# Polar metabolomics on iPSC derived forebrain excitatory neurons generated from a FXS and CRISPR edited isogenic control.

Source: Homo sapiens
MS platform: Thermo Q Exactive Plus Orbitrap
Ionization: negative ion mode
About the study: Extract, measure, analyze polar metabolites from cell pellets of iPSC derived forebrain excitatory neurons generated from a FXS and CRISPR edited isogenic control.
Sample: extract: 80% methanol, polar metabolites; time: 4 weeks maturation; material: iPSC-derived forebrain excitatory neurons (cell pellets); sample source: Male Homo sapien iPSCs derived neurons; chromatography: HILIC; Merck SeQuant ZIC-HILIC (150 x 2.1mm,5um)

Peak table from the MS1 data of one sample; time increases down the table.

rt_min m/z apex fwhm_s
8.15 318.096 1.4e5 12
8.15 197.021 8.7e4 12
8.15 242.080 8.5e4 14
8.15 188.020 8.4e4 12
8.15 165.091 7.5e4 59
8.15 126.055 6.9e4 55
8.15 460.168 4.5e4 13
8.15 293.085 4.1e4 9
8.17 85.028 1.5e5 52
8.17 239.140 1.5e5 53
8.17 271.091 8.3e4 9
8.18 387.165 6.4e4 7
8.20 160.051 2.6e5 16
8.20 144.056 2.4e5 22
8.20 123.055 2.4e5 36
8.20 95.024 2.2e5 14
8.20 177.077 2.2e5 26
8.20 158.046 2.1e5 10
8.20 146.071 2.0e5 22
8.20 119.024 2.0e5 20
8.20 201.077 1.9e5 23
8.20 213.089 1.8e5 22
8.20 137.035 1.8e5 53
8.20 138.066 1.8e5 13
8.20 116.024 1.8e5 16
8.20 200.093 1.7e5 14
8.20 184.062 1.7e5 22
8.20 214.073 1.7e5 26
8.20 164.046 1.7e5 20
8.20 225.089 1.6e5 15
8.20 228.089 1.6e5 19
8.20 210.078 1.5e5 36
8.20 117.020 1.5e5 6
8.20 212.094 1.4e5 14
8.20 135.055 1.4e5 22
8.20 185.082 1.3e5 40
8.20 161.082 1.3e5 22
8.20 183.067 1.3e5 22
8.20 159.030 1.2e5 12
8.20 174.066 1.2e5 17
8.20 174.078 1.2e5 20
8.20 120.019 1.2e5 19
8.20 152.046 1.2e5 12
8.20 196.062 1.2e5 40
8.20 156.056 1.2e5 19
8.20 108.056 1.2e5 22
8.20 243.100 1.1e5 14
8.20 89.013 1.1e5 40
8.20 134.071 1.1e5 22
8.20 150.030 1.1e5 19
8.20 94.003 1.1e5 12
8.20 162.078 1.1e5 13
8.20 155.035 1.1e5 20
8.20 211.073 1.1e5 16
8.20 142.040 1.1e5 14
8.20 147.030 1.1e5 23
8.20 139.050 1.1e5 23
8.20 138.030 1.0e5 13
8.20 191.093 1.0e5 10
8.20 169.051 1.0e5 24
8.20 119.060 1.0e5 22
8.20 203.093 1.0e5 27
8.20 135.030 9.9e4 7
8.20 96.055 9.6e4 22
8.20 158.035 9.4e4 16
8.20 135.067 9.0e4 14
8.20 226.073 8.8e4 16
8.20 255.100 8.7e4 13
8.20 164.082 8.7e4 22
8.20 239.105 8.7e4 14
8.20 193.073 8.5e4 7
8.20 199.062 8.5e4 22
8.20 241.084 8.4e4 20
8.20 229.084 8.3e4 8
8.20 151.050 8.3e4 17
8.20 213.078 8.3e4 26
8.20 111.055 8.2e4 52
8.20 137.046 7.8e4 10
8.20 135.019 7.7e4 12
8.20 182.046 7.7e4 22
8.20 224.093 7.7e4 26
8.20 199.073 7.3e4 23
8.20 230.068 7.2e4 3
8.20 115.029 7.2e4 10
8.20 177.041 7.2e4 9
8.20 203.057 7.1e4 36
8.20 240.089 7.1e4 3
8.20 149.035 7.0e4 14
8.20 140.046 7.0e4 24
8.20 172.051 6.9e4 29
8.20 104.024 6.8e4 10
8.20 98.035 6.7e4 12
8.20 190.062 6.6e4 19
8.20 165.077 6.5e4 17
8.20 176.082 6.5e4 36
8.20 94.040 6.2e4 9
8.20 151.062 6.2e4 23
8.20 153.030 6.1e4 23
8.20 117.045 6.1e4 9
8.20 252.100 5.9e4 14
8.20 223.073 5.7e4 20
8.20 219.088 5.6e4 22
8.20 79.029 5.5e4 10
8.20 218.104 5.5e4 19
8.20 197.083 5.5e4 14
8.20 187.073 5.2e4 23
8.20 220.084 5.1e4 14
8.20 185.046 5.0e4 22
8.20 180.077 4.9e4 38
8.20 126.030 4.6e4 10
8.20 100.003 4.6e4 13
8.20 195.067 4.5e4 6
8.20 201.089 4.4e4 13
8.20 256.085 4.3e4 4
8.20 258.100 4.2e4 9
8.20 226.109 4.2e4 14
8.20 222.078 4.1e4 26
8.20 199.098 3.9e4 10
8.20 234.100 3.9e4 7
8.20 341.150 3.9e4 12
8.20 227.069 3.8e4 4
8.20 103.039 3.8e4 38
8.20 170.072 3.7e4 7
8.20 294.111 3.6e4 10
8.20 240.100 3.5e4 4
8.20 227.093 3.5e4 20
8.20 310.115 2.5e5 9
8.20 283.114 1.7e5 8
8.22 310.126 9.1e4 7
8.22 307.114 7.1e4 11
8.22 152.001 6.1e4 40
8.22 215.040 3.4e4 6
8.23 349.162 3.9e4 10
8.25 366.109 2.1e5 13
8.25 125.023 6.8e4 20
8.25 211.097 5.1e4 62
8.25 167.107 4.8e4 36
8.25 154.946 4.3e4 13
8.25 122.975 3.9e4 13
8.25 139.006 3.4e4 16
8.27 71.012 1.5e5 23
8.27 242.052 1.1e5 23
8.27 286.102 1.1e5 8
8.27 190.017 6.6e4 22
8.27 221.154 4.7e4 59
8.27 320.096 3.7e4 6
8.27 119.043 3.5e4 6
8.29 202.072 2.6e5 26
8.29 106.980 5.1e4 30
8.29 111.008 3.5e4 10
8.32 143.034 8.9e4 35
8.32 123.901 5.1e4 46
8.34 346.056 1.1e5 14
8.34 156.066 6.3e4 66
8.34 241.012 4.2e4 7
8.34 239.064 4.1e4 7
8.35 322.113 1.8e5 22
8.37 176.056 8.7e4 30
8.37 356.150 5.7e4 15
8.37 83.012 3.5e4 16
8.37 158.126 3.4e4 9
8.39 125.035 2.7e5 17
8.39 108.019 2.6e5 13
8.39 128.053 1.6e5 13
8.39 203.020 9.7e4 19
8.39 208.984 9.1e4 12
8.39 265.021 8.8e4 19
8.39 191.057 8.8e4 37
8.39 140.046 6.7e4 10
8.39 124.039 4.8e4 53
8.39 231.099 4.4e4 18
8.39 227.069 3.4e4 4
8.40 649.217 3.4e4 12
8.41 146.058 2.1e5 14
8.41 101.071 1.5e5 13
8.41 481.165 1.5e5 12
8.41 459.170 9.3e4 10
8.41 93.044 7.8e4 35
8.41 72.992 7.2e4 26
8.41 475.147 6.5e4 10
8.41 830.155 5.6e4 12
8.41 142.998 4.6e4 35
8.41 271.004 4.4e4 9
8.41 155.058 4.4e4 26
8.41 381.085 3.7e4 9
8.41 77.968 3.6e4 9
8.44 335.095 1.2e5 17
8.44 319.027 1.1e5 18
8.44 201.019 8.2e4 20
8.44 79.956 7.5e4 13
8.44 84.044 7.3e4 17
8.44 329.078 5.3e4 15
8.44 99.055 4.2e4 16
8.44 173.008 3.8e4 16
8.44 168.077 3.6e4 16
8.46 145.066 1.6e5 12
8.46 134.071 1.0e5 23
8.46 163.024 9.8e4 13
8.46 145.004 7.1e4 9
8.46 149.054 6.0e4 9
